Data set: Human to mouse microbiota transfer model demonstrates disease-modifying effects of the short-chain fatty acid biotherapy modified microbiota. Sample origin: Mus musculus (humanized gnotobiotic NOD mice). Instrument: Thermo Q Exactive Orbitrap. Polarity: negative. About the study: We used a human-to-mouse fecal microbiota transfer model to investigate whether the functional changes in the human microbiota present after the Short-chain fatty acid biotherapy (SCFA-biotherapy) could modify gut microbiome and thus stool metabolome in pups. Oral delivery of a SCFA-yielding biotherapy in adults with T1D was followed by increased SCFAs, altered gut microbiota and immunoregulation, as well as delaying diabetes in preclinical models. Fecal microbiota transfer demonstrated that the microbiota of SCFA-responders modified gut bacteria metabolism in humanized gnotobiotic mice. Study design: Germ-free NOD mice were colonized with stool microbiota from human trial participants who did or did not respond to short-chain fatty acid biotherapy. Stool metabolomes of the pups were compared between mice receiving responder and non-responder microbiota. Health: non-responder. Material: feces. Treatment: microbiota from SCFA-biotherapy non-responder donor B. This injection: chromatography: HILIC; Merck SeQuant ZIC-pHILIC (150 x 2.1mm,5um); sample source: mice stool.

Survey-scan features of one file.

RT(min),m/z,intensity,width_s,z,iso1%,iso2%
12.40,254.067,1.1e7,25,1,11,-
12.43,165.040,4.4e6,16,-,-,-
12.43,200.056,3.3e6,21,1,10,-
12.52,236.077,6.3e6,18,1,8,4
12.57,227.023,8.0e7,17,1,7,1
12.60,222.040,4.5e6,17,-,-,-
12.61,229.018,3.3e6,18,-,-,-
12.64,359.157,8.5e6,22,1,15,5
12.64,330.061,6.6e6,15,1,13,-
12.66,114.056,1.8e7,15,1,7,-
12.69,271.130,4.4e6,15,1,15,-
12.69,122.968,3.3e6,113,-,-,-
12.72,191.056,3.7e6,28,-,-,-
12.73,100.986,1.0e7,155,-,-,-
12.73,203.067,3.9e6,31,-,-,-
12.78,221.067,1.3e7,36,1,10,-
12.78,207.051,8.0e6,24,1,8,3
12.78,144.975,4.5e6,144,-,-,-
12.81,172.061,9.8e6,26,-,-,-
12.81,135.030,8.3e6,20,1,5,-
12.81,296.100,3.5e6,21,-,-,-
12.82,205.035,1.2e7,15,1,8,3
12.92,262.093,4.3e6,41,-,-,-
12.93,326.099,5.1e6,17,1,15,-
12.96,220.119,4.0e6,13,1,13,-
13.02,202.049,5.5e6,17,1,10,-
13.04,165.040,7.1e7,30,1,6,2
13.04,180.066,3.1e7,17,1,10,1
13.04,321.049,1.5e7,15,1,12,-
13.13,274.105,9.9e6,24,1,11,-
13.13,287.077,4.1e6,81,-,-,-
13.16,180.981,9.1e6,15,1,5,5
13.26,389.075,9.2e6,27,1,16,5
13.37,313.140,6.7e6,17,-,-,-
13.39,247.082,5.6e6,22,-,-,-
13.55,284.125,4.8e6,15,1,13,-
13.61,275.125,7.6e6,22,-,-,-
13.61,340.151,4.7e6,19,1,17,-
13.63,312.095,1.0e7,25,-,-,-
13.67,138.020,5.0e6,32,1,8,-
13.70,346.056,7.0e6,15,1,13,-
13.72,188.044,7.3e6,20,-,-,-
13.72,205.035,4.5e6,23,-,-,-
13.73,122.072,3.5e7,19,1,7,-
13.73,166.062,2.3e7,19,1,8,-
13.73,182.997,1.6e7,15,1,5,5
13.78,262.057,2.2e7,51,1,10,3
13.90,250.093,4.6e6,30,-,-,-
13.92,305.135,7.6e6,20,1,16,-
13.92,193.072,4.5e6,18,-,-,-
13.92,270.109,3.5e6,16,1,12,-
13.93,154.062,1.1e7,15,-,-,-
13.99,195.051,4.2e6,33,-,-,-
14.04,254.067,2.2e7,27,1,13,-
14.04,305.088,1.6e7,32,-,-,-
14.04,218.067,3.5e6,49,1,10,-
14.11,203.067,6.7e6,30,1,9,-
14.23,289.140,1.2e7,16,1,14,2
14.23,293.099,4.7e6,24,1,12,-
14.37,328.090,4.1e6,18,-,-,-
14.40,257.067,1.1e7,24,-,-,-
14.45,188.056,3.6e7,18,1,8,1
14.45,389.072,1.1e7,18,1,18,-
14.45,341.109,3.4e6,68,-,-,-
14.48,118.051,4.3e6,19,1,4,-
14.49,444.137,5.2e6,17,1,19,3
14.52,227.115,5.3e7,16,1,9,1
14.54,165.019,4.4e6,19,-,-,-
14.55,154.062,9.0e6,20,1,7,-
14.55,161.045,4.4e6,28,1,8,-
14.57,215.033,4.4e6,20,1,9,-
14.66,204.051,4.5e6,18,-,-,-
14.66,193.035,3.4e6,28,-,-,-
14.70,163.061,9.4e6,29,-,-,-
14.73,264.109,6.8e6,15,1,12,-
14.73,315.131,4.1e6,16,-,-,-
14.79,287.077,4.6e6,33,1,15,-
14.79,130.051,3.4e6,25,1,5,-
14.82,304.103,4.2e6,25,-,-,-
14.85,215.056,4.1e6,20,1,10,-
14.87,168.028,9.0e6,22,-,-,-
14.89,146.046,2.6e8,18,1,6,-
14.89,128.035,1.4e7,17,1,5,-
14.89,102.056,4.2e6,17,1,5,-
14.89,315.081,3.4e6,13,1,10,13
14.90,306.049,5.6e6,15,1,11,-
14.96,177.040,2.5e7,20,1,6,1
14.99,174.041,4.7e7,19,1,6,-
14.99,262.057,1.1e7,19,1,10,2
15.04,145.062,1.4e7,15,-,-,-
15.04,186.041,1.2e7,19,1,8,-
15.05,240.051,6.8e7,20,1,11,-
15.05,271.141,1.3e7,16,1,12,-
15.05,359.062,7.2e6,22,-,-,-
15.05,226.036,6.3e6,21,1,11,-
15.08,217.035,5.0e6,21,1,8,-
15.11,179.056,7.0e6,50,-,-,-
15.11,260.125,3.3e6,14,1,11,-
15.20,318.130,2.0e7,17,1,13,2
15.22,253.119,5.4e6,15,1,13,-
15.22,171.006,4.4e6,15,-,-,-
15.23,132.030,5.0e7,15,1,5,1
15.30,299.136,3.3e7,15,1,13,2
15.33,218.013,3.4e6,16,1,9,5
15.34,264.072,6.5e6,17,1,9,8
15.37,116.072,1.7e7,15,1,7,-
15.37,323.028,3.5e6,15,1,11,-
15.39,264.109,9.4e6,18,1,12,2
15.40,102.056,4.0e6,15,1,6,-
15.45,301.116,4.0e6,18,-,-,-
15.48,214.048,1.1e7,14,1,5,-
15.48,124.007,5.5e6,17,-,-,-
15.48,327.093,3.4e6,15,-,-,-
15.54,319.114,6.0e6,17,1,15,-
15.64,257.125,2.1e7,15,1,10,1
15.64,335.146,5.6e6,19,1,17,3
15.64,253.056,4.6e6,15,1,9,-
15.66,117.019,1.0e8,18,1,5,1
15.67,147.030,2.3e7,30,1,6,1
15.69,211.025,1.7e7,15,1,11,2
15.72,294.083,1.0e7,17,1,13,-
15.73,129.019,3.4e6,17,1,7,-
15.75,358.162,3.5e6,16,1,16,-
15.78,173.009,2.6e7,14,1,8,-
15.78,271.046,7.8e6,16,1,12,-
15.80,210.992,3.6e6,15,1,7,6
15.86,305.088,3.6e6,18,-,-,-
15.87,174.088,7.3e6,15,1,6,-
16.03,301.152,1.4e7,16,1,12,2
16.04,299.136,4.4e6,17,1,13,-
16.21,359.062,3.7e6,20,-,-,-
16.27,145.014,5.2e6,16,1,7,-
16.27,94.980,3.5e6,79,-,-,-
16.38,262.057,3.4e6,18,1,10,-
16.41,103.004,2.3e7,16,1,4,1
16.41,287.136,7.1e6,16,1,12,-
16.44,260.125,1.4e7,14,1,11,1
16.56,175.025,3.4e6,17,1,7,-
16.67,133.014,4.2e7,15,1,5,1
16.69,115.004,5.0e6,16,1,5,-
16.76,116.959,1.7e7,71,-,-,-
16.76,160.949,1.3e7,69,-,-,-
16.76,139.975,4.6e6,72,1,5,-
16.84,217.119,9.3e6,15,1,9,-
16.88,245.125,4.9e6,15,1,11,-
17.07,355.102,2.9e7,17,1,14,8
17.07,673.256,5.0e6,13,-,-,-
17.11,317.146,3.5e8,15,1,13,2
17.11,635.300,1.8e7,12,1,31,8
17.11,339.129,7.8e6,18,1,15,-
17.13,261.073,7.4e6,15,-,-,-
17.36,307.151,7.8e6,16,1,14,2
17.52,381.108,4.5e6,18,1,15,5
17.68,203.104,1.3e7,14,1,9,1
17.68,236.023,9.4e6,15,1,8,4
17.71,233.114,3.6e6,16,1,11,2
18.38,335.157,1.7e7,20,1,14,3
18.66,191.020,3.4e7,25,1,7,-
18.73,96.960,1.3e7,9,-,-,-
19.39,275.023,5.1e6,18,-,-,-
20.25,307.151,1.2e7,45,-,-,-
21.03,445.241,7.1e6,12,1,21,4
21.11,307.151,1.0e7,21,1,14,2
21.36,432.198,4.8e6,12,1,22,5
21.56,317.146,1.9e7,17,1,14,3
22.21,145.098,5.8e6,14,1,7,1
23.48,173.104,6.6e6,21,-,-,-
26.31,90.971,3.8e6,458,-,-,-
27.19,94.980,3.0e7,9,1,0,4
27.34,166.054,6.4e6,33,1,6,4
27.48,225.161,9.8e6,31,1,13,2
27.48,283.264,7.4e6,38,1,21,2
27.49,739.497,6.4e6,70,1,52,-
27.49,677.496,5.3e6,72,-,-,-
27.51,513.329,8.7e6,58,-,-,-
27.56,451.328,1.3e7,61,-,-,-
27.56,227.201,9.3e6,42,-,-,-
27.59,255.233,2.0e7,41,1,18,-
27.60,452.332,3.8e6,62,1,19,-
28.20,514.325,1.1e7,78,-,-,-
